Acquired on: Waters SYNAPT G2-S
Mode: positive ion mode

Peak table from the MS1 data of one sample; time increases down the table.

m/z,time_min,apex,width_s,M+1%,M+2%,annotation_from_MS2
129.015,0.56,1.2e4,17,-,-,
144.992,0.56,6.0e3,17,-,-,
170.092,0.62,6.2e4,16,-,-,
164.920,0.62,2.9e4,16,-,-,
138.055,0.71,1.1e6,20,-,-,
114.066,0.71,2.2e5,20,-,-,
118.086,0.71,7.8e3,20,-,-,
212.102,0.77,3.0e4,17,-,-,
144.102,0.77,1.9e4,25,-,-,
110.060,0.77,9.8e3,12,-,-,
124.087,0.77,9.1e3,17,-,-,
156.077,0.77,5.8e3,17,-,-,
205.068,0.77,5.3e3,24,-,-,
314.084,0.77,5.2e3,12,-,-,
123.055,0.77,4.0e3,24,-,-,
100.076,0.77,3.3e3,20,-,-,
332.095,0.77,2.7e3,24,-,-,
132.065,0.77,2.2e3,17,-,-,
153.066,0.85,5.4e4,17,-,-,
236.998,0.85,1.3e4,20,9,-,
184.058,0.85,1.0e4,13,-,-,
136.039,0.85,9.0e3,17,-,-,
150.077,0.85,8.4e3,13,-,-,
187.057,0.85,5.8e3,17,-,-,
126.055,0.85,5.1e3,13,-,-,
140.071,0.85,4.6e3,13,-,-,
154.049,0.85,4.0e3,17,-,-,
233.112,0.85,3.6e3,17,-,-,
187.107,0.85,3.6e3,17,-,-,
269.074,0.85,3.5e3,20,-,-,
164.071,0.85,3.1e3,13,-,-,
217.129,0.85,3.1e3,13,-,-,
255.095,0.85,3.0e3,13,-,-,
128.071,0.85,2.5e3,17,-,-,
215.016,0.90,9.5e4,20,6,2,
142.086,0.90,1.8e4,17,-,-,
137.045,0.90,8.2e3,20,-,-,
267.058,0.90,7.4e3,17,-,-,
124.076,0.90,6.0e3,17,-,-,
112.039,0.90,3.6e3,20,-,-,
152.070,0.90,2.4e3,24,-,-,
393.981,0.98,1.4e4,15,-,-,
203.081,0.98,1.2e4,12,17,-,
201.956,0.98,1.1e4,20,-,-,
153.040,0.98,6.9e3,15,-,-,
221.092,0.98,5.8e3,15,-,-,
175.086,0.98,5.7e3,20,-,-,
130.065,0.98,3.9e3,12,-,-,
437.971,0.98,3.7e3,15,-,-,
415.963,0.98,3.1e3,15,-,-,
158.059,0.98,2.5e3,16,-,-,
121.039,0.98,2.3e3,15,-,-,
262.128,1.04,1.5e4,16,14,-,
130.050,1.04,5.5e3,33,-,-,
202.118,1.04,5.0e3,20,-,-,
230.186,1.04,3.8e3,20,-,-,
240.108,1.04,3.3e3,20,-,-,
231.144,1.04,2.9e3,20,-,-,
180.051,1.04,2.6e3,20,-,-,
184.108,1.04,2.4e3,20,-,-,
156.064,1.04,2.3e3,28,-,-,
160.108,1.10,1.9e4,15,-,-,
344.058,1.10,1.4e4,12,-,-,
220.119,1.10,8.1e3,25,-,-,
248.148,1.10,7.1e3,23,-,-,
235.118,1.10,5.8e3,15,-,-,
182.081,1.10,5.7e3,20,8,-,
119.049,1.10,5.5e3,23,-,-,
171.087,1.10,5.0e3,25,-,-,
123.044,1.10,5.0e3,23,-,-,
165.054,1.10,4.3e3,23,-,-,
215.139,1.10,4.3e3,20,-,-,
180.102,1.10,4.1e3,15,-,-,
212.053,1.10,3.1e3,20,-,-,
339.068,1.10,2.8e3,15,-,-,
116.107,1.10,2.6e3,15,-,-,
306.154,1.10,2.2e3,23,-,-,
383.093,1.10,2.1e3,20,-,-,
211.071,1.18,3.5e4,16,9,-,
241.154,1.18,2.9e4,31,14,1,
216.032,1.18,1.3e4,13,-,-,
284.019,1.18,8.7e3,13,-,-,
136.075,1.18,8.4e3,20,-,-,
122.096,1.18,8.1e3,16,-,-,
165.066,1.18,6.2e3,16,-,-,
204.134,1.18,5.9e3,16,-,-,
204.063,1.18,4.2e3,20,-,-,
268.969,1.18,4.0e3,12,-,-,
306.000,1.18,3.3e3,13,-,-,
226.118,1.18,2.5e3,15,-,-,
312.115,1.18,2.5e3,16,-,-,
327.080,1.18,2.5e3,21,-,-,
167.056,1.24,1.1e5,20,7,-,
139.002,1.24,1.5e4,16,-,-,
110.035,1.24,1.1e4,20,-,-,
185.067,1.24,6.1e3,16,-,-,
157.013,1.24,5.8e3,23,-,-,
152.032,1.24,5.3e3,13,-,-,
194.960,1.24,2.6e3,13,-,-,
231.083,1.24,2.6e3,28,-,-,
242.046,1.24,2.6e3,21,-,-,
300.107,1.31,6.8e3,16,-,-,
245.160,1.31,6.0e3,16,-,-,
164.106,1.31,3.4e3,16,-,-,
136.061,1.31,3.1e3,16,-,-,
169.133,1.31,2.9e3,16,-,-,
136.931,1.31,2.7e3,48,-,-,
136.039,1.37,2.4e4,16,11,-,
367.148,1.37,2.2e4,20,20,4,
326.086,1.37,1.3e4,16,-,-,C14H16NO8+
340.101,1.37,9.9e3,20,19,-,
154.050,1.37,7.7e3,16,-,-,
175.048,1.37,5.8e3,16,-,-,
150.055,1.37,3.9e3,20,-,-,
156.138,1.37,3.5e3,16,-,-,
389.130,1.37,3.1e3,16,-,-,
247.107,1.37,2.5e3,20,-,-,
362.083,1.37,2.0e3,16,-,-,
153.066,1.45,1.8e5,15,7,-,
174.124,1.45,5.8e4,23,8,-,
173.078,1.45,3.4e4,15,-,-,
218.081,1.45,9.7e3,15,-,-,C12H12NO3+
330.058,1.45,3.8e3,15,-,-,
110.060,1.45,3.2e3,15,-,-,
108.044,1.45,2.2e3,15,-,-,
276.143,1.51,3.1e4,16,16,-,
182.067,1.51,2.4e4,16,-,-,C6H8N5O2+
166.050,1.51,1.7e4,16,-,-,
184.060,1.51,1.1e4,12,-,-,
168.063,1.51,1.0e4,15,-,-,
247.128,1.51,7.4e3,16,-,-,
148.039,1.51,6.4e3,16,-,-,
187.057,1.51,3.7e3,16,-,-,
252.108,1.51,2.2e3,15,-,-,
140.082,1.51,2.1e3,12,-,-,
343.062,1.57,3.2e4,12,14,-,
257.113,1.57,1.5e4,15,-,-,
203.081,1.57,1.2e4,15,-,-,C11H11N2O2+
218.138,1.57,1.1e4,15,-,-,
127.039,1.57,6.5e3,20,-,-,
239.100,1.57,5.7e3,15,-,-,
325.052,1.57,5.6e3,20,-,-,
145.049,1.57,5.4e3,15,-,-,
149.022,1.57,4.0e3,15,-,-,
167.032,1.57,3.6e3,15,-,-,
157.076,1.57,3.3e3,15,-,-,
365.044,1.57,2.8e3,12,-,-,
279.094,1.57,2.2e3,23,-,-,
183.051,1.64,3.3e5,16,-,-,
155.056,1.64,2.1e4,16,-,-,
260.149,1.64,1.8e4,16,-,-,
286.128,1.64,1.3e4,13,-,-,
140.070,1.64,4.5e3,40,-,-,
262.164,1.70,4.7e4,17,-,-,
150.091,1.70,2.8e4,17,-,-,
180.102,1.70,7.2e3,25,-,-,
223.106,1.70,3.7e3,32,-,-,
226.068,1.70,2.8e3,20,-,-,
167.056,1.78,3.3e5,12,-,-,
165.066,1.78,3.0e4,17,-,-,
199.107,1.78,1.5e4,12,-,-,
181.096,1.78,1.2e4,24,-,-,
247.107,1.78,1.0e4,21,-,-,
297.107,1.78,6.8e3,20,-,-,
150.055,1.78,5.3e3,29,-,-,
251.101,1.78,4.7e3,40,-,-,
163.086,1.78,4.5e3,17,-,-,
160.075,1.78,4.0e3,32,-,-,
230.080,1.78,3.9e3,33,-,-,
418.130,1.78,3.2e3,40,-,-,
378.138,1.78,2.9e3,17,-,-,
230.101,1.78,2.8e3,12,-,-,
290.159,1.84,2.7e5,17,-,-,
154.050,1.84,1.2e5,13,-,-,
166.086,1.84,2.7e4,17,-,-,
185.103,1.84,2.5e4,13,-,-,
182.079,1.84,2.4e4,20,-,-,
164.107,1.84,1.2e4,12,-,-,
221.091,1.84,1.1e4,17,-,-,
169.097,1.84,9.8e3,17,-,-,
170.080,1.84,8.3e3,13,-,-,
227.102,1.84,8.1e3,29,-,-,
175.086,1.84,7.6e3,46,-,-,
235.080,1.84,7.4e3,17,-,-,
213.075,1.84,7.0e3,17,-,-,
138.091,1.84,5.1e3,29,-,-,
178.086,1.84,4.8e3,29,-,-,
319.135,1.84,4.5e3,17,-,-,
182.117,1.84,4.2e3,20,-,-,
209.092,1.84,4.0e3,29,-,-,
217.104,1.84,3.7e3,20,-,-,
137.071,1.84,3.7e3,13,-,-,
224.091,1.84,3.6e3,25,-,-,
204.102,1.84,3.4e3,46,-,-,
131.049,1.84,2.6e3,24,-,-,
375.186,1.84,2.5e3,17,-,-,
233.091,1.84,2.4e3,17,-,-,
229.068,1.84,2.3e3,16,-,-,
197.067,1.92,5.5e5,12,-,-,C7H9N4O3+
174.091,1.92,1.9e5,16,-,-,
